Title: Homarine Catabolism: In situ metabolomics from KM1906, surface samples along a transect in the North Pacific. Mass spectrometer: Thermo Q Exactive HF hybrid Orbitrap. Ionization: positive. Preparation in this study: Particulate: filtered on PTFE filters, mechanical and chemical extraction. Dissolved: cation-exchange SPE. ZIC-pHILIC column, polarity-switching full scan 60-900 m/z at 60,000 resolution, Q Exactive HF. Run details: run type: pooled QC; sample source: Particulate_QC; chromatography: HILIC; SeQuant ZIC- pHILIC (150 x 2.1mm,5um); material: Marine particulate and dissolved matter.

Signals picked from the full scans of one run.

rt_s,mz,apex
4,159.065,2.4e5
4,219.048,2.2e5
4,177.055,2.0e5
4,170.027,1.7e5
4,236.074,1.5e5
4,226.054,1.4e5
4,115.076,1.1e5
4,84.045,1.0e5
4,215.164,9.5e4
4,109.102,9.3e4
4,128.071,5.3e4
5,122.097,2.1e5
5,101.071,2.1e5
5,84.081,1.9e5
5,99.532,1.6e5
5,127.112,1.1e5
5,108.045,1.1e5
5,89.072,1.1e5
6,94.547,2.3e5
6,90.526,2.2e5
6,103.051,1.5e5
6,111.040,1.4e5
6,227.354,1.4e5
6,168.026,8.6e4
6,128.144,6.0e4
6,153.091,5.5e4
6,169.122,4.9e4
7,95.019,1.8e5
7,273.127,1.1e5
7,136.022,1.0e5
7,110.061,5.6e4
7,136.076,5.1e4
8,66.035,5.9e4
8,407.115,3.8e4
8,211.108,3.8e4
8,536.166,3.6e4
9,382.130,1.6e5
9,410.162,1.1e5
9,285.201,1.0e5
9,423.157,6.5e4
9,117.114,5.0e4
9,452.173,3.9e4
9,452.295,3.4e4
10,257.153,8.9e4
10,408.146,8.4e4
10,464.374,6.5e4
10,122.060,4.5e4
10,144.077,3.6e4
11,363.088,1.7e5
11,139.988,1.3e5
11,270.148,3.6e4
11,427.141,3.6e4
12,108.081,1.2e5
12,340.268,1.1e5
12,141.114,6.6e4
12,382.083,5.6e4
12,428.276,3.8e4
12,310.061,3.3e4
12,95.069,3.1e4
14,136.112,4.1e4
14,68.050,3.6e4
15,431.385,1.6e5
15,195.088,4.8e4
15,310.045,3.8e4
16,288.113,7.3e4
16,130.065,4.6e4
16,255.075,4.3e4
17,358.234,3.5e4
20,141.114,9.8e4
20,165.071,3.3e4
20,358.201,1.1e5
21,286.118,1.5e5
21,217.089,6.5e4
21,179.064,4.8e4
21,94.547,4.4e4
21,186.953,3.7e4
22,112.062,1.2e5
22,88.113,1.1e5
22,318.112,8.8e4
22,216.095,5.8e4
22,107.061,3.4e4
22,320.110,3.1e4
23,708.512,6.1e4
23,96.056,4.4e4
23,249.185,3.1e4
24,98.097,2.5e5
24,243.055,3.9e4
24,158.986,3.7e4
25,140.144,6.6e4
25,141.984,6.2e4
26,437.346,3.3e4
26,144.081,3.1e4
26,101.080,3.1e4
28,164.971,4.7e4
28,371.327,4.1e4
31,117.103,3.1e4
32,354.099,1.4e5
32,241.060,8.5e4
33,432.388,3.8e4
33,165.991,3.4e4
33,227.351,3.2e4
34,207.018,1.6e5
34,359.205,3.0e4
35,127.112,3.0e4
36,124.042,1.2e5
36,227.184,3.0e4
36,191.164,3.0e4
37,169.002,3.3e4
38,60.058,3.7e4
42,339.088,5.8e4
44,172.153,3.2e4
45,124.042,1.1e5
46,114.111,1.4e5
46,400.888,3.1e4
47,178.986,1.1e5
47,199.181,4.7e4
47,270.038,4.0e4
48,709.516,3.5e4
48,338.056,4.9e4
49,98.097,1.6e5
49,398.994,4.4e4
53,191.111,3.1e4
54,60.058,3.3e4
58,94.546,6.0e4
59,141.114,8.6e4
59,95.050,3.6e4
59,165.071,3.4e4
60,94.546,6.1e4
60,214.984,3.1e4
60,62.061,1.9e5
60,60.058,3.1e4
63,94.546,6.6e4
64,384.359,4.2e4
70,198.149,3.0e4
73,148.112,3.6e4
73,110.072,3.2e4
74,112.062,1.5e5
74,96.056,6.3e4
74,107.061,4.7e4
74,120.056,3.7e4
74,85.052,3.4e4
74,325.081,3.2e4
74,261.121,4.1e4
74,313.997,3.9e4
75,680.481,3.7e4
75,122.547,3.6e4
76,111.056,4.5e4
80,332.186,3.4e4
82,368.098,4.0e4
82,357.099,3.6e4
83,94.546,5.2e4
83,216.095,3.8e4
84,335.011,1.3e5
87,357.968,3.5e4
87,170.118,3.1e4
88,330.174,5.4e4
89,334.238,8.3e4
89,169.086,8.3e4
89,302.142,4.8e4
89,288.217,4.7e4
90,384.311,2.5e5
90,289.180,1.6e5
90,325.238,1.5e5
90,297.206,1.2e5
90,422.290,1.1e5
90,299.162,1.0e5
90,342.264,9.3e4
90,406.295,7.9e4
90,280.158,7.4e4
90,279.196,6.7e4
90,338.269,6.6e4
90,313.178,4.9e4
90,358.296,4.3e4
90,294.952,4.2e4
90,243.685,4.0e4
90,314.269,3.8e4
91,370.296,1.6e5
91,460.270,1.3e5
91,356.243,1.3e5
91,324.217,1.2e5
91,415.212,1.1e5
91,311.186,1.0e5
91,344.244,1.0e5
91,330.264,8.8e4
91,394.259,7.9e4
91,303.232,7.0e4
91,318.243,4.7e4
91,340.248,4.2e4
91,288.254,3.2e4
91,428.338,3.2e4
91,255.175,3.2e4
91,310.238,3.2e4
92,271.169,9.0e4
92,315.196,7.4e4
92,378.264,7.1e4
92,433.243,4.8e4
92,131.086,4.3e4
92,354.228,3.1e4
93,275.201,1.6e5
93,291.196,1.1e5
93,243.183,1.1e5
93,307.227,9.9e4
93,333.206,7.1e4
93,410.254,7.1e4
93,328.249,5.5e4
93,249.185,4.7e4
93,267.196,4.6e4
93,302.233,4.2e4
93,382.296,3.6e4
93,147.117,3.2e4
93,341.212,3.0e4
94,277.180,2.5e5
94,354.264,2.1e5
94,299.201,2.0e5
94,304.176,9.3e4
94,400.306,8.5e4
94,326.232,8.3e4
94,325.217,5.9e4
94,305.175,5.9e4
94,357.205,5.6e4
94,307.191,5.5e4
94,313.201,5.4e4
94,343.227,4.9e4
94,263.165,4.3e4
94,350.233,4.2e4
94,420.275,3.8e4
94,436.270,3.3e4
94,329.173,3.3e4
94,295.227,3.1e4
95,356.280,2.3e5
95,317.211,2.2e5
95,396.275,2.2e5
95,368.244,1.5e5
95,295.191,1.4e5
95,432.239,1.4e5
95,424.306,1.3e5
95,255.159,1.1e5
95,438.286,7.7e4
95,269.211,7.3e4
95,279.160,7.0e4
95,150.027,4.8e4
95,387.180,4.5e4
95,386.290,4.2e4
95,287.164,3.9e4
95,319.227,3.6e4
95,335.184,3.6e4
95,117.070,3.5e4
95,195.138,3.1e4
96,300.217,1.6e5
96,98.985,1.6e5
96,337.238,1.2e5
96,211.110,6.8e4
96,340.213,6.4e4
96,404.207,6.0e4
96,332.280,5.5e4
96,355.248,4.9e4
96,140.011,3.9e4
96,366.228,3.9e4
96,382.223,3.1e4
97,412.270,7.1e4
97,344.255,7.0e4
97,331.190,3.9e4
97,205.123,3.2e4
98,318.112,1.2e5
98,376.306,6.3e4
98,335.222,4.3e4
98,360.239,3.8e4
98,373.200,3.5e4
98,133.101,3.2e4
99,316.212,1.2e5
99,268.155,5.6e4
99,375.215,5.2e4
99,239.128,4.6e4
99,191.164,3.6e4
99,369.275,3.2e4
99,331.248,3.1e4
100,158.154,2.0e5
100,384.238,6.3e4
100,106.053,4.0e4
100,272.222,3.7e4
101,346.259,3.4e4
102,398.291,1.5e5
102,309.206,1.4e5
102,217.107,7.2e4
102,346.223,6.5e4
102,349.200,5.1e4
102,241.180,3.9e4
103,249.149,1.1e5
103,327.217,1.0e5
103,267.159,8.8e4
103,280.175,7.8e4
103,236.149,6.7e4
103,313.155,5.9e4
103,258.207,5.4e4
103,207.159,4.8e4
103,261.129,4.1e4
103,286.202,4.1e4
103,426.249,4.1e4
103,219.123,3.5e4
103,188.128,3.1e4
103,243.207,3.0e4
103,372.275,1.5e5
103,113.060,1.4e5
103,149.060,1.3e5
103,208.191,8.8e4
103,251.185,8.4e4
103,330.239,6.1e4
103,342.228,5.7e4
103,274.201,5.5e4
103,428.264,5.3e4
103,211.133,4.4e4
103,329.280,4.4e4
103,105.034,3.9e4
103,304.249,3.9e4
103,191.107,3.1e4
103,374.291,3.1e4
104,89.060,1.6e5
104,220.134,9.3e4
104,347.184,6.0e4
104,211.097,5.3e4
104,101.097,4.4e4
104,386.254,3.8e4
104,229.144,3.8e4
104,83.086,3.6e4
104,151.112,3.5e4
104,454.281,3.5e4
104,186.149,3.3e4
105,306.191,3.3e4
106,564.360,1.8e5
106,608.386,8.3e4
106,169.122,7.3e4
106,221.170,7.2e4
106,264.160,6.9e4
106,283.166,4.9e4
106,318.192,4.9e4
106,149.096,4.2e4
106,350.208,4.0e4
106,227.128,3.5e4
106,294.207,3.5e4
106,332.207,3.4e4
107,73.066,8.9e4
107,197.117,6.4e4
107,290.196,4.7e4
107,322.186,4.1e4
107,123.117,3.9e4
107,308.171,3.1e4
108,95.050,7.0e4
108,149.117,6.9e4
108,297.127,6.2e4
108,288.290,4.4e4
108,96.056,4.3e4
108,209.117,3.7e4
108,123.056,3.5e4
108,267.168,3.5e4
108,520.355,3.4e4
108,216.196,3.4e4
108,214.180,3.2e4
108,357.968,3.1e4
108,82.538,3.1e4
109,109.102,1.3e5
109,276.181,5.6e4
109,121.102,4.9e4
109,177.128,4.8e4
109,415.254,4.7e4
109,342.239,4.2e4
109,149.014,3.1e4
110,102.092,2.2e5
110,316.223,1.1e5
110,112.062,1.1e5
110,194.154,7.2e4
110,217.191,7.0e4
110,209.154,4.7e4
110,112.087,4.1e4
110,107.061,3.4e4
111,260.186,5.1e4
111,387.260,4.6e4
111,288.181,3.8e4
111,251.985,3.2e4
111,179.107,3.2e4
112,371.228,1.0e5
112,272.186,7.4e4
112,155.107,7.0e4
112,177.112,6.7e4
112,180.175,5.6e4
112,208.170,4.5e4
112,117.091,4.1e4
112,352.166,3.6e4
112,390.285,3.2e4
112,292.212,3.2e4
113,241.119,2.1e5
113,135.102,1.9e5
113,193.144,1.7e5
113,304.212,4.3e4
113,210.170,4.1e4
113,179.064,3.3e4
114,128.107,4.3e4
114,213.149,3.1e4
114,334.179,3.1e4
114,372.260,3.0e4
115,156.138,1.4e5
